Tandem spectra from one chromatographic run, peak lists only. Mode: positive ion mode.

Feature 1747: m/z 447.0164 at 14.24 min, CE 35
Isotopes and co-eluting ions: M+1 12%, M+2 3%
| m/z (Th) | Rel. Int. |
| ---: | ---: |
| 239.2463 | 197 |
| 245.0694 | 255 |
| 247.0268 | 195 |
| 247.9202 | 294 |
| 257.0079 | 276 |
| 278.1790 | 276 |
| 284.7915 | 431 |
| 293.0500 | 507 |
| 298.9943 | 195 |
| 312.7581 | 254 |
| 314.3211 | 353 |
| 349.3627 | 433 |
| 355.1160 | 999 |
| 401.0404 | 294 |
| 411.4054 | 176 |
| 413.9228 | 255 |
| 429.3116 | 301 |

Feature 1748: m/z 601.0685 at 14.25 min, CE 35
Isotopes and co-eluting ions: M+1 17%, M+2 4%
| m/z (Th) | Rel. Int. |
| ---: | ---: |
| 277.0880 | 112 |
| 306.9596 | 78 |
| 318.9618 | 60 |
| 329.0824 | 52 |
| 331.0187 | 23 |
| 336.8134 | 52 |
| 347.0021 | 46 |
| 361.0439 | 42 |
| 378.9740 | 215 |
| 396.9565 | 253 |
| 403.0592 | 68 |
| 421.0868 | 259 |
| 438.9860 | 999 |
| 583.0920 | 41 |

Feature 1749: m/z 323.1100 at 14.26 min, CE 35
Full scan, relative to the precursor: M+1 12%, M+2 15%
| m/z (Th) | Rel. Int. |
| ---: | ---: |
| 118.9757 | 999 |
| 163.0238 | 26 |
| 180.9768 | 60 |
| 193.0790 | 102 |
| 207.0402 | 41 |
| 232.9976 | 246 |
| 260.9187 | 594 |
| 276.9274 | 220 |
| 279.0518 | 85 |
| 287.0025 | 188 |
| 304.8978 | 671 |

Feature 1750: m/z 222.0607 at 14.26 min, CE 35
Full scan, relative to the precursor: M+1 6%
| m/z (Th) | Rel. Int. |
| ---: | ---: |
| 112.8563 | 80 |
| 168.9756 | 88 |
| 186.7819 | 999 |
| 203.2517 | 21 |
| 204.1274 | 96 |
| 204.8107 | 135 |

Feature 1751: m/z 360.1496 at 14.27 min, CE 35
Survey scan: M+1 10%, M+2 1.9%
| m/z (Th) | Rel. Int. |
| ---: | ---: |
| 110.9639 | 176 |
| 131.0030 | 145 |
| 179.2126 | 124 |
| 179.9889 | 217 |
| 197.0364 | 83 |
| 198.1012 | 300 |
| 244.2165 | 94 |
| 271.7504 | 83 |
| 279.1454 | 145 |
| 286.1077 | 176 |
| 287.1982 | 186 |
| 289.1152 | 258 |
| 301.8293 | 93 |
| 315.8625 | 93 |
| 324.9662 | 999 |
| 333.1541 | 259 |
| 334.7898 | 93 |
| 337.1468 | 93 |
| 340.6784 | 114 |
| 342.8249 | 857 |

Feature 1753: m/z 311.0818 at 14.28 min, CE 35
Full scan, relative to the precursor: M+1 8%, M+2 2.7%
| m/z (Th) | Rel. Int. |
| ---: | ---: |
| 145.0209 | 28 |
| 162.9684 | 296 |
| 180.9927 | 999 |
| 235.0165 | 174 |
| 293.1373 | 80 |

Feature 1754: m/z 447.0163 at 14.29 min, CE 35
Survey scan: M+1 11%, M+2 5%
| m/z (Th) | Rel. Int. |
| ---: | ---: |
| 200.1161 | 328 |
| 233.1875 | 82 |
| 267.2185 | 100 |
| 275.0254 | 146 |
| 285.1779 | 119 |
| 296.1838 | 110 |
| 346.1918 | 110 |
| 347.3264 | 173 |
| 355.1362 | 999 |
| 367.0117 | 91 |
| 405.2236 | 92 |
| 410.9975 | 73 |
| 429.1016 | 320 |

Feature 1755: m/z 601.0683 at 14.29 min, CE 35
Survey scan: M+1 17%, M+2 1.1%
| m/z (Th) | Rel. Int. |
| ---: | ---: |
| 276.9644 | 102 |
| 307.0010 | 80 |
| 318.9984 | 59 |
| 329.0044 | 42 |
| 330.9756 | 24 |
| 336.7997 | 42 |
| 346.9854 | 36 |
| 360.9628 | 30 |
| 379.0287 | 213 |
| 397.0818 | 260 |
| 403.0263 | 72 |
| 421.0295 | 235 |
| 439.0328 | 999 |
| 583.0244 | 35 |

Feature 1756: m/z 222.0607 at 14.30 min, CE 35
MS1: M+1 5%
| m/z (Th) | Rel. Int. |
| ---: | ---: |
| 112.8592 | 79 |
| 168.9975 | 95 |
| 186.8156 | 999 |
| 204.0005 | 118 |
| 204.8770 | 131 |

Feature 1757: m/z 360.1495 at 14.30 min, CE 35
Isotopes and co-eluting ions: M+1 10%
| m/z (Th) | Rel. Int. |
| ---: | ---: |
| 166.0889 | 320 |
| 198.1269 | 999 |
| 254.1955 | 320 |
| 257.0007 | 257 |
| 259.1725 | 236 |
| 281.3281 | 341 |
| 301.8176 | 256 |
| 307.1936 | 277 |
| 314.2183 | 191 |
| 316.2407 | 745 |
| 324.8768 | 726 |
| 329.7074 | 298 |
| 342.4175 | 347 |

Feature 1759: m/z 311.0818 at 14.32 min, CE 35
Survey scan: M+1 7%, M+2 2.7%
| m/z (Th) | Rel. Int. |
| ---: | ---: |
| 145.0056 | 30 |
| 163.0329 | 275 |
| 180.1795 | 87 |
| 180.9899 | 999 |
| 235.0566 | 172 |
| 293.1078 | 77 |

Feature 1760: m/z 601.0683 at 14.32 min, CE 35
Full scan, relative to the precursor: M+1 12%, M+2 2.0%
| m/z (Th) | Rel. Int. |
| ---: | ---: |
| 277.0543 | 102 |
| 306.9654 | 85 |
| 319.0298 | 72 |
| 329.0286 | 41 |
| 331.0855 | 22 |
| 336.9722 | 28 |
| 347.1325 | 49 |
| 361.1620 | 27 |
| 379.0448 | 232 |
| 396.9573 | 235 |
| 403.0444 | 58 |
| 421.0378 | 244 |
| 438.9771 | 999 |
| 583.1027 | 41 |

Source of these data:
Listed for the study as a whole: Petroselinum crispum, blank sample
Acquired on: LTQ-FT (Thermo Fisher Scientific)
Sample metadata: tissue: shoot; treatment: cultivation shelf grown, 15N labeled; organism: Petroselinum crispum
Study: LC-MS analysis of parsley
